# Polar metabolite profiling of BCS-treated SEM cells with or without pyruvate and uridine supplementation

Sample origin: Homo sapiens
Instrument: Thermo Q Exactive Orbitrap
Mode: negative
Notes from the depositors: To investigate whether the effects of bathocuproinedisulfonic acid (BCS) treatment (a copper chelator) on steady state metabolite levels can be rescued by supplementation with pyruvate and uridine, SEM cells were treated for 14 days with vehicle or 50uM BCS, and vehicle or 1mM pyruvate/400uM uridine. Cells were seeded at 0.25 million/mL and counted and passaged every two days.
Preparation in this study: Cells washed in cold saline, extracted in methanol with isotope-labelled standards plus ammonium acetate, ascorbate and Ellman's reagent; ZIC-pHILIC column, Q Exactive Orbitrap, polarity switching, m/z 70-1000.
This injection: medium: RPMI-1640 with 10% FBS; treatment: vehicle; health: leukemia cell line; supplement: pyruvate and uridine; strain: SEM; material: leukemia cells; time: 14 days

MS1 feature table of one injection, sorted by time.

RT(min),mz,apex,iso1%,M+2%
10.59,348.057,9.0e4,-,-
10.59,129.039,6.6e4,-,-
10.59,125.002,6.0e4,-,-
10.59,463.073,5.8e4,-,-
10.59,229.035,5.6e4,-,-
10.61,265.020,8.8e4,-,-
10.61,322.045,6.3e4,-,-
10.61,241.031,5.8e4,-,-
10.63,333.059,3.0e5,9,-
10.64,306.985,1.1e6,10,-
10.64,257.981,9.5e5,14,19
10.64,359.043,8.9e5,12,-
10.64,391.032,7.8e5,13,-
10.64,316.036,5.4e5,-,-
10.64,177.029,4.8e5,-,-
10.64,351.057,4.6e5,19,-
10.64,375.038,4.0e5,-,-
10.64,361.022,3.8e5,9,-
10.64,503.054,2.3e5,-,-
10.64,358.046,2.1e5,-,-
10.64,390.036,1.9e5,-,-
10.64,138.986,1.8e5,-,-
10.64,393.048,1.8e5,-,-
10.64,349.041,1.6e5,34,-
10.64,259.022,1.3e5,-,-
10.64,175.085,1.3e5,-,-
10.64,606.075,1.3e5,-,-
10.64,221.060,1.2e5,-,-
10.64,177.004,1.1e5,-,-
10.64,174.961,1.1e5,-,-
10.64,360.026,1.0e5,-,-
10.64,235.014,8.3e4,-,-
10.64,260.992,8.3e4,-,-
10.64,357.027,8.2e4,-,-
10.64,332.030,7.7e4,-,-
10.64,332.062,7.3e4,-,-
10.64,426.936,7.2e4,-,-
10.64,197.007,7.0e4,-,-
10.64,350.976,6.6e4,-,-
10.64,167.038,6.1e4,-,-
10.64,253.217,5.5e4,-,-
10.66,374.041,1.0e5,-,-
10.66,253.002,5.9e4,-,-
10.66,161.046,1.1e6,6,-
10.66,364.991,3.0e5,17,-
10.66,175.033,2.5e5,-,-
10.66,239.077,2.1e5,-,-
10.66,373.039,1.8e5,-,-
10.66,363.074,1.6e5,18,-
10.66,125.024,1.4e5,-,-
10.66,367.105,1.2e5,22,-
10.66,174.964,1.1e5,-,-
10.66,78.959,1.1e5,-,-
10.66,175.014,8.4e4,-,-
10.66,225.061,8.0e4,-,-
10.66,427.053,7.9e4,-,-
10.66,235.992,7.9e4,-,-
10.66,397.080,6.7e4,-,-
10.66,382.551,5.6e4,-,-
10.68,359.120,2.3e5,19,-
10.68,277.033,1.0e5,-,-
10.68,365.054,9.3e4,-,-
10.68,366.109,5.4e4,-,-
10.69,321.064,1.1e6,10,-
10.69,275.021,7.5e5,10,-
10.69,309.046,6.2e5,10,-
10.69,112.988,5.1e5,-,-
10.69,333.027,3.2e5,13,-
10.69,320.067,2.9e5,-,-
10.69,201.038,2.7e5,-,-
10.69,274.025,2.1e5,-,-
10.69,351.038,2.1e5,21,-
10.69,395.064,1.5e5,15,-
10.69,319.012,1.0e5,-,-
10.69,215.033,1.0e5,-,-
10.69,141.019,9.6e4,-,-
10.69,170.993,9.1e4,-,-
10.69,308.992,9.0e4,-,-
10.69,159.030,8.4e4,-,-
10.69,294.983,8.0e4,-,-
10.69,216.928,7.1e4,-,-
10.69,282.033,6.0e4,-,-
10.69,154.996,6.0e4,-,-
10.69,164.028,5.5e4,-,-
10.69,221.012,5.5e4,-,-
10.71,236.988,2.5e5,-,-
10.71,314.965,1.5e5,-,-
10.71,379.068,9.6e4,-,-
10.71,315.017,7.8e4,-,-
10.71,330.047,5.8e4,-,-
10.72,143.108,8.9e5,-,-
10.72,101.061,3.6e5,-,-
10.72,283.030,1.7e5,-,-
10.72,299.015,1.5e5,-,-
10.72,92.022,1.4e5,-,-
10.72,133.055,1.2e5,-,-
10.72,179.064,9.5e4,-,-
10.72,141.092,8.7e4,-,-
10.74,273.073,1.5e5,17,-
10.74,96.970,9.3e5,-,-
10.74,307.031,1.7e5,-,-
10.74,78.959,1.5e5,-,-
10.74,345.058,1.1e5,-,-
10.74,133.087,1.0e5,-,-
10.74,174.947,9.4e4,-,-
10.74,130.051,6.7e4,-,-
10.74,122.033,6.5e4,-,-
10.74,178.992,6.1e4,-,-
10.76,303.035,8.9e4,-,-
10.77,93.019,8.9e4,-,-
10.77,132.972,6.2e4,-,-
10.77,193.035,5.9e4,-,-
10.77,490.873,5.5e4,-,-
10.79,168.991,3.4e5,-,-
10.79,380.064,2.7e5,14,-
10.79,197.911,6.7e4,-,-
10.79,172.142,6.0e4,-,-
10.79,88.040,5.9e4,-,-
10.82,391.033,7.6e5,13,-
10.82,349.022,3.2e5,12,-
10.82,390.036,2.3e5,-,-
10.82,197.978,2.1e5,-,-
10.82,143.035,8.8e4,-,-
10.82,389.017,8.1e4,-,-
10.82,249.062,6.6e4,-,-
10.82,125.002,5.8e4,-,-
10.82,211.134,5.7e4,-,-
10.82,118.998,5.4e4,-,-
10.84,348.025,8.4e4,-,-
10.84,88.988,3.5e5,-,-
10.84,445.053,3.2e5,14,-
10.84,425.038,3.1e5,-,-
10.84,377.013,1.4e5,-,-
10.84,393.012,1.3e5,-,-
10.84,326.974,1.1e5,-,-
10.84,197.999,8.8e4,-,-
10.84,388.966,7.9e4,-,-
10.84,84.009,6.1e4,-,-
10.84,392.015,5.4e4,-,-
10.87,573.107,6.6e4,-,-
10.87,223.134,5.7e4,-,-
10.87,581.092,5.5e4,-,-
10.89,474.972,8.7e4,-,-
10.89,228.996,4.8e5,10,-
10.89,459.001,4.6e5,13,-
10.89,135.024,3.8e5,-,-
10.89,108.004,1.9e5,-,-
10.89,480.982,1.4e5,23,-
10.89,299.044,9.1e4,-,-
10.89,372.003,8.8e4,-,-
10.89,241.144,7.5e4,-,-
10.89,328.937,7.1e4,-,-
10.89,168.984,6.3e4,-,-
10.89,244.970,6.2e4,-,-
10.89,139.076,5.8e4,-,-
10.89,689.007,5.7e4,-,-
10.89,201.077,5.7e4,-,-
10.91,452.986,2.0e5,-,-
10.91,307.047,1.4e5,-,-
10.91,422.977,1.3e5,-,-
10.91,445.005,8.0e4,-,-
10.91,466.987,6.6e4,-,-
10.92,117.019,7.6e5,-,-
10.92,365.084,4.9e5,17,5
10.92,135.034,4.8e5,-,-
10.92,157.012,2.8e5,-,-
10.92,310.988,2.2e5,-,-
10.92,452.993,1.3e5,41,-
10.92,217.035,1.2e5,-,-
10.92,207.004,1.0e5,-,-
10.92,135.039,7.9e4,-,-
10.92,135.971,6.7e4,-,-
10.92,667.023,6.7e4,-,-
10.92,253.217,6.2e4,-,-
10.92,246.023,5.8e4,-,-
10.94,595.089,7.4e4,-,-
10.94,105.757,8.0e4,-,-
10.94,155.108,7.8e4,-,-
10.94,197.910,7.1e4,-,-
10.94,113.036,6.9e4,-,-
10.94,187.061,6.5e4,-,-
10.94,306.051,5.4e4,-,-
10.94,465.089,5.4e4,-,-
10.96,422.794,7.1e4,-,-
10.97,89.024,1.0e6,-,-
10.97,135.035,5.2e5,-,-
10.97,415.037,4.6e5,16,-
10.97,134.989,2.4e5,-,-
10.97,182.997,1.9e5,-,-
10.97,279.052,1.7e5,-,-
10.97,363.068,1.7e5,-,-
10.97,534.968,1.4e5,19,-
10.97,751.964,1.2e5,-,-
10.97,350.042,8.7e4,-,-
10.97,244.961,8.1e4,-,-
10.97,423.258,6.7e4,-,-
10.97,154.996,6.0e4,-,-
10.99,332.062,5.4e5,17,-
10.99,438.982,1.9e5,-,-
10.99,423.070,1.6e5,-,-
